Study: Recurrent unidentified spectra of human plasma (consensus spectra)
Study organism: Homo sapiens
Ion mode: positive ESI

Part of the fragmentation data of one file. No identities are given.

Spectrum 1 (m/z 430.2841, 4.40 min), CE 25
mass/charge = 336.2260 172.0968 430.2842 214.1550 154.0862 421.2790 196.1444 171.1128 305.2183 399.7579 336.7278 421.7798 215.1391 232.1656 251.1733 314.7047 400.2594 197.1285 344.7392 306.2019 327.7118 287.2076
Abundance = 999 897 883 656 555 508 453 449 442 323 292 227 215 129 106 106 102 86 83 66 66 65

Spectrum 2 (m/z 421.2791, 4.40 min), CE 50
mass/charge = 154.0862 197.1284 196.1444 171.1127 153.1022 172.0968 155.0895 110.0964 118.0862 126.0913
Abundance = 999 243 136 124 104 97 73 71 52 43

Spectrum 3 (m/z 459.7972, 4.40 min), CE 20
mass/charge = 459.7972 342.2022 172.0968 102.0914 433.2656 374.2525 290.2073 343.2058 154.0863 263.1602 450.7916 374.7536 434.2688 365.7397 215.1389 171.1128
Abundance = 999 107 56 54 28 27 16 15 14 12 10 9 6 6 6 5

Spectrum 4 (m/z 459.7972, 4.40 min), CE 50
mass/charge = 154.0863 102.0914 172.0968 197.1285 58.0652 196.1445 155.0895 110.0965 118.0863 270.1813 171.1128
Abundance = 999 394 283 267 102 78 71 66 56 49 43

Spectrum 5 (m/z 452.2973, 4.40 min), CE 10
mass/charge = 452.2974 451.2928 451.7962
Abundance = 999 17 16

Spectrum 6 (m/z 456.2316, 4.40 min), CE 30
mass/charge = 456.2314 194.0757 328.1843 172.0969 192.0786 193.0822 285.1404 289.1754 414.2691 329.1874 118.0863
Abundance = 999 110 97 31 23 15 11 8 7 7 6

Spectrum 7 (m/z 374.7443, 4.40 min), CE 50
mass/charge = 154.0863 172.0968 197.1285 155.0896 196.1445 153.1023 126.0914 82.0652 208.1442 110.0601 110.0965 171.1128 102.0914 100.0757
Abundance = 999 188 158 82 78 76 62 61 61 58 58 49 48 41

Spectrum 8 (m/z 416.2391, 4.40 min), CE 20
mass/charge = 416.2391 171.1128 172.0968 215.1391 154.0863 246.1336 197.1285
Abundance = 999 39 23 19 18 10 6

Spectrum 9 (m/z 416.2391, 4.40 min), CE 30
mass/charge = 416.2390 171.1128 154.0862 246.1336 172.0968 197.1284 215.1390 228.1230 110.0964 172.1160
Abundance = 999 740 346 233 90 76 69 47 40 38

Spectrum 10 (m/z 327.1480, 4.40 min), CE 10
mass/charge = 187.1069 215.1020 220.0998 327.1478 303.9196 216.1056 188.1106 152.0697 321.9296 318.1428
Abundance = 999 930 226 167 125 76 67 64 54 47

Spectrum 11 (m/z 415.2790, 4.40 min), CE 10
mass/charge = 415.2794 414.2747 415.6764 414.9377 414.7582
Abundance = 999 14 11 9 5

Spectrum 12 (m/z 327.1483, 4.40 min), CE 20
mass/charge = 187.1071 227.1134 220.0999 215.1022 72.0797 188.1107 152.0698 110.0703 303.9203 262.8773
Abundance = 999 211 161 127 70 68 65 60 56 53

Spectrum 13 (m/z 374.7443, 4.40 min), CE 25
mass/charge = 172.0968 154.0862 281.1878 365.7388 281.6892 171.1127 120.1018 366.2409 197.1284 102.0913 173.1001 245.1495 214.1551 155.0894 215.1390 374.7439 110.0713 226.1549 88.0393 221.1388 199.0868 62.0600
Abundance = 999 738 551 206 92 91 88 79 75 74 74 70 66 56 52 51 50 48 48 47 47 46

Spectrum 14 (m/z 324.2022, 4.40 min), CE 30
mass/charge = 154.0862 172.0967 197.1284 270.1813 171.1127 196.1444 288.1918 215.1391 153.1023 155.0895 306.1922 221.1389 184.1205 173.1001 62.0600
Abundance = 999 674 178 165 95 92 87 80 79 66 49 47 45 44 43

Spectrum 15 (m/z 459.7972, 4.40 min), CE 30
mass/charge = 172.0968 102.0914 342.2023 154.0862 459.7973 290.2075 197.1284 433.2655 263.1600 288.1917 343.2056 406.3026 324.1919 171.1127 58.0652 302.2072 189.1234 374.2522 272.1970 245.1495 173.1002 315.2388
Abundance = 999 950 921 885 281 204 197 188 150 147 129 120 109 101 101 97 92 92 74 68 67 65

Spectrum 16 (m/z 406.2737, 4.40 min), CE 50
mass/charge = 154.0862 197.1284 153.1022 196.1444 214.1550 171.1127 172.0967 155.0895 110.0964 126.0913 110.0600 215.1391
Abundance = 999 189 184 173 166 100 73 72 61 47 41 41

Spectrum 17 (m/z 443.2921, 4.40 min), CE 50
mass/charge = 154.0862 197.1284 153.1022 214.1551 196.1444 172.0968 110.0964 215.1390 155.0895 118.0862 171.1127 126.0913
Abundance = 999 303 181 122 117 94 88 83 71 65 57 41

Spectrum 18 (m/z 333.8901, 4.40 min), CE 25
mass/charge = 154.0861 172.0967 215.1390 184.1206 299.6991 278.1784 197.1284 214.1549 269.1733 271.1848 196.1444 171.1127 290.6941 333.8902 257.1975 155.0896 232.1655 300.2015 173.1001 299.2077 189.1235 327.8868
Abundance = 999 867 396 270 236 206 206 190 181 169 168 151 114 91 76 75 70 69 68 68 64 50

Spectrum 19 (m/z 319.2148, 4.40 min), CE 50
mass/charge = 154.0862 197.1285 196.1445 153.1022 99.0679 110.0964 171.1128 172.0967 126.0914 155.0896 82.0652 244.8723 110.0600 184.1207 198.8961 239.1865
Abundance = 999 264 241 183 113 110 109 84 74 72 70 69 69 46 40 40

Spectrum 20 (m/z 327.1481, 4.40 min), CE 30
mass/charge = 187.1070 110.0702 227.1134 72.0796 142.0854 152.0697 127.0856 253.0928 70.0639 169.0964 195.0757 89.0586 209.1026 188.1105 220.0998 156.0759
Abundance = 999 376 329 325 177 149 143 119 108 74 73 68 67 64 52 44

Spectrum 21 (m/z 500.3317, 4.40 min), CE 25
mass/charge = 500.3329 215.1388 172.0967 406.2733 491.8229 384.7527 491.3266 406.7750 154.0861 414.7883 342.2028 385.2509 232.1653 492.3227 197.1283 482.2976 171.1125 367.2335 459.7995 189.1236 415.2873
Abundance = 999 240 176 160 122 101 96 80 80 58 53 50 49 44 40 34 27 26 18 16 10

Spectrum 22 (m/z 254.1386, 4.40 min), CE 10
mass/charge = 254.1384 214.0186 232.0294 162.0548 148.1121 245.0995 74.0237 244.0123 231.0189 236.0924
Abundance = 999 257 46 25 24 18 17 13 11 11

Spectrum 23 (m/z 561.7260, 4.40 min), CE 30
mass/charge = 156.0766 346.0879 110.0712 231.0611 270.1195 86.0964 185.0556 381.1515 203.0661 380.1683 398.1777 88.0392 446.6993 268.1221 213.0980 266.1250 535.2385 389.1857 201.1234 215.1389 442.7663 347.0915
Abundance = 999 965 915 490 394 334 331 280 265 236 194 185 178 175 170 153 142 130 123 101 95 94

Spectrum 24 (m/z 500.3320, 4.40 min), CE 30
mass/charge = 215.1390 500.3326 172.0967 154.0861 406.2736 384.7521 197.1284 491.8214 232.1656 406.7746 491.3272 397.2685 375.7469 414.7872 342.2022 171.1123 214.1550 492.3221 290.6947 216.1428 397.7672 384.2608
Abundance = 999 802 770 644 638 436 294 261 235 226 183 169 159 150 136 133 121 88 88 86 86 83

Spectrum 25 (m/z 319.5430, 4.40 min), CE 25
mass/charge = 271.1845 154.0854 172.0961 255.8739 272.8542 303.1126 265.1810 222.8263 171.1120 206.1429 184.1199 273.8845 214.1544 80.9467 295.8899 254.8439 276.9545 290.6939 312.2142 196.1436 250.9870 223.1607
Abundance = 999 848 765 502 425 296 279 274 265 257 229 220 197 197 161 159 146 145 142 136 123 115

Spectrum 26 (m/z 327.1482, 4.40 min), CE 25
mass/charge = 187.1070 227.1133 110.0702 72.0796 220.0999 127.0856 142.0854 152.0697 188.1105 215.1021 89.0586 169.0964 253.0926 70.0639 195.0758 133.0850
Abundance = 999 295 171 160 107 86 83 75 61 56 55 55 49 47 46 41

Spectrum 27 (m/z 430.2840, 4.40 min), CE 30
mass/charge = 154.0863 172.0968 196.1445 336.2260 214.1550 171.1128 305.2183 215.1390 336.7277 197.1285 384.2605 251.1733 327.7120 367.2336 232.1656 287.2078 421.2791 269.1734 430.2846 155.0895 399.7577 306.2018
Abundance = 999 694 633 583 503 439 313 211 194 154 117 117 96 94 81 77 76 70 65 65 59 58

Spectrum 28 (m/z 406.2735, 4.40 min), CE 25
mass/charge = 406.2736 215.1390 154.0863 172.0968 290.6943 397.7631 397.2691 197.1286 375.7469 171.1128 232.1654 398.2614 291.1959 214.1551 376.2484 288.1916 164.9202 312.2155 388.2613 173.1003 155.0893 367.2347
Abundance = 999 360 297 232 171 147 139 113 111 83 63 59 55 53 41 29 25 24 23 22 22 21

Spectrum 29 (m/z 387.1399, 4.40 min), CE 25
mass/charge = 152.0707 322.8604 308.8084 302.0591 336.8024 354.8137 229.9940
Abundance = 999 85 68 54 53 50 42

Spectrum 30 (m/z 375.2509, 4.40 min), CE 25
mass/charge = 375.2505 335.1669 264.8721 80.9465 333.8518 282.8827 302.1284 72.0792 333.9675 303.1124 154.0847 330.1237 351.8250 86.0949 232.9271 90.9751 334.1581 172.0956 249.1087 250.9381 230.9153 201.0055
Abundance = 999 36 32 30 24 21 17 16 15 15 14 14 13 13 12 9 9 9 8 8 8 8

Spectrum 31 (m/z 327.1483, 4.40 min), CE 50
mass/charge = 110.0703 72.0796 70.0639 142.0854 187.1071 85.0273 127.0857 84.9586 88.0382 224.8979 253.0929 82.0640 225.0978 121.1002 175.9074 55.0530 236.0663 206.8873 98.9830 227.1135 193.9180 80.9467
Abundance = 999 647 376 327 201 197 193 131 106 101 92 79 66 60 58 57 57 52 51 51 50 49

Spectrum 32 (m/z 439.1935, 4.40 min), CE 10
mass/charge = 439.1929 421.1821 227.1128 350.1445
Abundance = 999 34 14 5

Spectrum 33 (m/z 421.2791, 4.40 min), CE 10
mass/charge = 421.2790 420.9400 420.7863 420.7608 420.2724 421.0217 420.6771 420.9048
Abundance = 999 86 55 33 33 17 7 6

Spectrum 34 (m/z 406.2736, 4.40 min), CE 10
mass/charge = 406.2741 387.8660 289.8692
Abundance = 999 9 7

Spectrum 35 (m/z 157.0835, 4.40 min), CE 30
mass/charge = 56.9647 74.9375 115.9641 72.9370 92.9481 53.9389 133.9744 116.0019 97.9912 130.0650 134.0124 55.9342 90.9476 70.9416 70.0650 116.9717
Abundance = 999 389 210 141 123 95 84 73 69 54 51 49 44 42 40 40

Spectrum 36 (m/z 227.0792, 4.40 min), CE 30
mass/charge = 96.0057 182.0577 116.0707 84.0445 70.0652 205.0184 90.9767 131.0730 210.0525 84.9598 56.9649 130.0652 185.0711 84.0809 55.9345 86.0966 203.0028 136.0757 131.9743 113.9637 181.0971 74.0238
Abundance = 999 568 343 341 312 222 215 200 159 140 135 102 98 75 69 69 65 57 55 53 52 50

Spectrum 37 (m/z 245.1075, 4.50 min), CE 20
mass/charge = 245.1073 188.0705 114.0660 218.0964 243.0918 84.9595 218.0685 146.0599 144.0807 217.0885 132.0806 227.0809 215.0890
Abundance = 999 54 32 20 16 12 7 6 6 6 6 5 5

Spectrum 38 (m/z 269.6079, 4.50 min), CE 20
mass/charge = 238.0918 215.0891 224.0942 132.0443 74.0235 261.0939 201.0915 229.0865 230.0800 208.0814 247.1080 237.0840 219.0177 239.0815 217.0866 251.2005 130.0651 216.0965 209.0889 246.0996
Abundance = 999 653 229 215 139 122 113 113 100 88 79 76 64 64 64 54 53 51 46 46

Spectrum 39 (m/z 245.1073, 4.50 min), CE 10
mass/charge = 245.1072 205.0971 188.0705 114.0660 236.0943 237.0842 227.0808
Abundance = 999 31 20 14 8 7 5

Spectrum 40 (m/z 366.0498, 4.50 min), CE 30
mass/charge = 208.0279 226.0385 278.0335 250.0385 162.9911 262.0386 296.0441 146.9962 152.0703 306.0285 144.9805 128.9856 268.0490 236.0228 304.0491 227.0422 209.0313 254.0333 98.9750 116.9855
Abundance = 999 934 604 334 144 120 114 104 95 93 75 70 67 65 62 47 45 41 41 41

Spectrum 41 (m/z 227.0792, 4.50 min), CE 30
mass/charge = 96.0052 205.0185 131.0727 182.0575 84.0440 116.0704 84.9593 70.0646 130.0648 55.9339 210.0525 203.0028 185.0709 56.9643 113.9633 90.9762 114.9710 131.9739 119.9748 117.9793 143.0725 102.9698
Abundance = 999 708 628 624 281 276 257 234 223 182 166 145 140 135 129 114 67 65 64 64 63 55

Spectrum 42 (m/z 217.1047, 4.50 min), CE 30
mass/charge = 217.1047 114.9713 56.9645 84.9595 126.0912 198.1124 200.1281
Abundance = 999 15 10 8 6 6 5

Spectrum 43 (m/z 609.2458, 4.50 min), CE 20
mass/charge = 609.2462 592.2190 203.0808 405.1551 407.1707 546.2137 593.2221 548.2301 575.1922 529.1864 388.1286 205.0965 390.1442 188.0697 332.1387 249.0604 536.2276 406.1584 535.2163 563.2416 406.0469
Abundance = 999 722 369 338 136 120 116 76 72 65 63 59 51 50 47 47 42 41 41 38 32

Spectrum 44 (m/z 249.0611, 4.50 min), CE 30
mass/charge = 249.0611 175.0864 132.0441 130.0649 118.9951 158.0598 185.0709 232.0605 117.9873 190.0498 157.0759 220.0951 156.0632 219.0916 221.1072 203.0814 247.0865 226.0385 120.0440 84.9594 221.0794 231.0764
Abundance = 999 153 128 122 108 105 102 89 74 72 68 57 54 50 43 39 37 36 36 32 31 31

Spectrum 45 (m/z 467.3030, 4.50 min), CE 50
mass/charge = 154.0862 197.1284 172.0968 196.1444 171.1127 118.0862 155.0895 110.0964 153.1022 215.1391 214.1550 184.1206
Abundance = 999 233 137 117 103 99 73 54 54 43 41 41

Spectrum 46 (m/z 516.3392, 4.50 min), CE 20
mass/charge = 516.3391 215.1389 172.0967 342.2022
Abundance = 999 9 8 7

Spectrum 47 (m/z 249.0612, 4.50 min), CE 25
mass/charge = 249.0611 175.0865 132.0443 232.0606 118.9952 130.0650 117.9874 185.0709 231.0764 158.0599 190.0498 203.0815 156.0635 208.0281 226.0385 230.1387 157.0760 193.1222 188.0705 221.1071 120.0442 86.0963
Abundance = 999 70 40 39 30 29 28 25 21 19 18 18 17 16 15 14 13 12 12 11 10 10

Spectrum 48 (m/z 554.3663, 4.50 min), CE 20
mass/charge = 554.3660 554.2909 553.8543
Abundance = 999 8 7

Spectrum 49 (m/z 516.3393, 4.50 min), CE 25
mass/charge = 516.3391 342.2020 172.0967 215.1389 154.0861 58.0651 102.0912 197.1283 110.0713
Abundance = 999 25 21 20 17 17 12 5 5

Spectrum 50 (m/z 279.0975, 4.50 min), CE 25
mass/charge = 119.0602 146.0599 120.0680 147.0552 120.0442 149.0232 147.0680 130.0650 148.0632 89.0470 158.0599 157.0759 220.0843 175.0865 177.0657 132.0443 251.0811 203.0816 261.0541 133.0521 202.0741 233.0698
Abundance = 999 677 599 372 367 338 259 245 229 218 189 178 170 162 161 132 119 115 95 71 68 67

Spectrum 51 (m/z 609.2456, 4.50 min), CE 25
mass/charge = 592.2188 203.0806 609.2468 405.1550 529.1867 546.2136 548.2298 575.1924 388.1285 483.1809 593.2217 512.1601 531.2025 390.1442 332.1386 466.1542 407.1708 536.2285 485.1969 342.1231 563.2418 188.0696
Abundance = 999 570 468 387 323 316 254 236 209 193 173 150 122 120 111 106 104 93 79 76 73 71

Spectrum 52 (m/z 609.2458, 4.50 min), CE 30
mass/charge = 203.0804 529.1866 592.2189 483.1811 466.1543 512.1599 405.1551 388.1283 546.2139 548.2298 342.1228 575.1923 468.1702 456.1693 531.2024 485.1971 332.1386 188.0695 390.1444 536.2299 473.1963 410.1648
Abundance = 999 671 659 616 502 452 435 417 378 348 343 327 275 266 252 248 225 175 163 158 144 140

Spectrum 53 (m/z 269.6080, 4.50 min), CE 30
mass/charge = 215.0890 201.0915 132.0442 242.0963 207.0775 74.0233 268.0994 238.0917 202.0815 130.0649 208.0824
Abundance = 999 427 426 322 211 195 175 155 149 145 126

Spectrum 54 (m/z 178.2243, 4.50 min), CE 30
mass/charge = 132.0806 131.9742 55.9342 90.9713 169.0648 149.9848 150.0549 80.0493 132.0443 56.9646 165.0571 132.9693 150.9798 132.9587 160.0755 114.9713 72.9607 130.0650 90.9475 145.9902 122.0599 91.0541
Abundance = 999 878 859 826 763 701 563 465 460 382 375 356 337 317 315 293 282 257 250 247 247 244

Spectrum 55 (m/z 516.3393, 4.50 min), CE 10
mass/charge = 516.3391 516.8381 516.2139
Abundance = 999 19 16

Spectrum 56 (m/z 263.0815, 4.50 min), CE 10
mass/charge = 263.0815 203.0815 235.1230 146.0600
Abundance = 999 18 8 5

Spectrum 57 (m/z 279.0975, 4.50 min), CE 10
mass/charge = 279.0955 220.0841 148.0629 149.0230 146.0598 261.0545 175.0863 147.0550 203.0813 120.0679 120.0440 130.0648 158.0598 119.0601 167.0337 219.0763 177.0657 233.0695 251.0808 221.0874 133.0520 261.0871
Abundance = 999 725 648 249 191 177 176 169 159 158 118 84 81 76 69 52 51 50 48 43 43 42

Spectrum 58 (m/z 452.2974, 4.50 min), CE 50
mass/charge = 154.0863 197.1285 196.1445 215.1391 171.1128 172.0968 110.0965 155.0895 153.1023 118.0863 214.1550
Abundance = 999 331 143 119 112 112 78 70 59 45 44

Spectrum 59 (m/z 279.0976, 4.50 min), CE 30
mass/charge = 119.0601 146.0598 120.0679 120.0442 147.0552 130.0649 149.0231 147.0679 89.0469 157.0759 158.0598 132.0442 162.9912 251.0810 261.0542 175.0865 177.0658 148.0633 207.0539 144.9806 233.0698 163.0276
Abundance = 999 603 373 345 306 268 263 236 181 170 154 142 120 117 104 97 94 83 74 69 65 62

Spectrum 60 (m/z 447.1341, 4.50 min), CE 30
mass/charge = 261.0545 279.0651 243.0439 217.0646 262.0580 402.1124
Abundance = 999 243 122 85 66 47

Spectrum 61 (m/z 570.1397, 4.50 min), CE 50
mass/charge = 208.0271 226.0377 278.0327 162.9902 250.0378 144.9796 128.9847 146.9952 236.0220 262.0378 98.9740 116.9846 126.9689
Abundance = 999 690 253 172 163 141 70 64 58 48 45 44 42

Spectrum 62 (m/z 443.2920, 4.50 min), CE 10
mass/charge = 443.2920 215.1386
Abundance = 999 7

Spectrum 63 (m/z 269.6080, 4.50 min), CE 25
mass/charge = 215.0892 132.0445 238.0919 201.0915 74.0238 224.0942 242.0965 219.0177 130.0652 208.0817 207.0775 230.0801
Abundance = 999 537 488 333 307 231 201 199 156 147 146 132
